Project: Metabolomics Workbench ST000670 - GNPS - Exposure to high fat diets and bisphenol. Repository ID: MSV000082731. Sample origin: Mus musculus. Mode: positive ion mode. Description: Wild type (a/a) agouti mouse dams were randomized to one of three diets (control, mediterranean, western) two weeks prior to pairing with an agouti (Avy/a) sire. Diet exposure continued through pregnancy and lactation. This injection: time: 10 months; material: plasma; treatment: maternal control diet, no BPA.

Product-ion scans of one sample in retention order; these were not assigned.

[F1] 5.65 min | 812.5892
+ (0-5%): 801.545. ++ (5-25%): 184.073 203.144 812.593. +++ (25-100%): 219.174 754.534.

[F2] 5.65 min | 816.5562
+ (0-5%): 219.176 601.513 627.534 798.600 812.479 812.669. ++ (5-25%): 758.560 804.557 812.533. +++ (25-100%): 184.073 754.533 812.591 816.554.

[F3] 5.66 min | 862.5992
+ (0-5%): 219.174. ++ (5-25%): 184.073 862.602. +++ (25-100%): 804.550 829.579.

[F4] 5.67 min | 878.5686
+ (0-5%): 536.499 694.478 695.491 805.553 819.478 860.612. ++ (5-25%): 184.073 601.513 829.578 862.603. +++ (25-100%): 804.546 878.564.

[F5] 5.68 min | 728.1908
+ (0-5%): 219.174 568.451 611.395. ++ (5-25%): 184.073 327.079 568.349. +++ (25-100%): 383.141 439.203 495.263 551.329.

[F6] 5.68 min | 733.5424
+ (0-5%): 186.077. ++ (5-25%): 185.076. +++ (25-100%): 184.073 731.539 733.546.

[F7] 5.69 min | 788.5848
+ (0-5%): 547.469 554.508 572.523 573.533 734.572. ++ (5-25%): 184.074 569.455 693.443 788.594. +++ (25-100%): 730.538 752.520.

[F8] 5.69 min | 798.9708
+ (0-5%): 391.281 572.515 573.530 734.570. ++ (5-25%): 569.453 693.452 788.641. +++ (25-100%): 184.073 730.539 752.519 788.593.

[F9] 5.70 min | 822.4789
+ (0-5%): 185.076 370.173 588.335. ++ (5-25%): 184.073. +++ (25-100%): 806.509 806.557 822.479.

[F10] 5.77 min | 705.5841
+ (0-5%): 125.003 149.096 177.090 373.307 383.368 401.378 489.326 687.564 687.579. ++ (5-25%): 185.077 186.078 429.371 489.392. +++ (25-100%): 184.073 705.578.

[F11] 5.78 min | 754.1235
+ (0-5%): 185.076 489.388 730.529 752.118. +++ (25-100%): 184.073 705.578.

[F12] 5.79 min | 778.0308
+ (0-5%): 125.000 185.075 494.320 502.328 776.057. ++ (5-25%): 146.981 573.484 757.553 758.557. +++ (25-100%): 184.073 595.467 719.459 756.549.

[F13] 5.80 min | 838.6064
++ (5-25%): 830.565 838.600. +++ (25-100%): 184.073 780.551.

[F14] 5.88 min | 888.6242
++ (5-25%): 184.073 341.305 342.308. +++ (25-100%): 627.533 628.537 830.568.

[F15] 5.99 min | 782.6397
+ (0-5%): 86.098 184.851 184.864 185.067 185.167 502.329 520.339. ++ (5-25%): 125.000 184.960 780.062. +++ (25-100%): 184.073.

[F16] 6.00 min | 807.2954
+ (0-5%): 125.000 782.566. ++ (5-25%): 185.076 804.983. +++ (25-100%): 184.074.

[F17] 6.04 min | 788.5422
+ (0-5%): 361.273 478.328 500.314 502.329 599.502 603.531 605.510 728.517 729.502. ++ (5-25%): 184.073 776.576. +++ (25-100%): 647.501 788.552.

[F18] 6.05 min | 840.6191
+ (0-5%): 789.035. ++ (5-25%): 184.073 788.533. +++ (25-100%): 782.567 840.610.

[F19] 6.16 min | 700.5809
+ (0-5%): 252.268 490.496 504.511. ++ (5-25%): 282.279 502.497 538.516 681.471 683.477 698.497. +++ (25-100%): 264.268 520.507 682.560.

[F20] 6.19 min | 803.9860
+ (0-5%): 185.076 758.557 785.576. ++ (5-25%): 621.485 745.473. +++ (25-100%): 184.072 782.566 783.572 784.572.

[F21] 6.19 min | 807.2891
+ (0-5%): 86.098 184.850 184.864 496.338. ++ (5-25%): 125.000 184.960 185.075 804.983. +++ (25-100%): 184.073.

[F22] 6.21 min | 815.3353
+ (0-5%): 186.078 808.585. ++ (5-25%): 185.076 782.566 807.568 810.581. +++ (25-100%): 184.073 806.565 809.578.

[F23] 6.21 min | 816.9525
+ (0-5%): 785.571. ++ (5-25%): 185.075 758.565 759.565 784.576 808.577. +++ (25-100%): 184.073 782.565 783.566 806.563 807.569 809.579.

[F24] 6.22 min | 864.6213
+ (0-5%): 185.078 186.077 560.335 809.589 816.608 832.647 833.605 834.597. ++ (5-25%): 184.073 759.561 783.561 783.589 784.575 816.584 817.591 832.581 833.582 864.626. +++ (25-100%): 758.565 782.569 806.573 859.599.

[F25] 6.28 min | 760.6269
+ (0-5%): 125.000. ++ (5-25%): 186.078 758.138. +++ (25-100%): 184.073 185.076.

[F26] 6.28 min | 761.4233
+ (0-5%): 187.080 759.138. ++ (5-25%): 186.078. +++ (25-100%): 184.074 185.076.

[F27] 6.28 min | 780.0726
+ (0-5%): 597.487 721.478. ++ (5-25%): 185.076 186.078 758.568 760.573. +++ (25-100%): 184.073 759.569 761.575.

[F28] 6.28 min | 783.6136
+ (0-5%): 86.098 184.851 497.342 780.550. ++ (5-25%): 125.000 184.961 781.064. +++ (25-100%): 184.073 185.076.

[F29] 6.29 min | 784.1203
+ (0-5%): 125.000 782.059. ++ (5-25%): 186.078. +++ (25-100%): 184.073 185.076.

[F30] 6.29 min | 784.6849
+ (0-5%): 125.000. ++ (5-25%): 186.077 782.059. +++ (25-100%): 184.073 185.076.
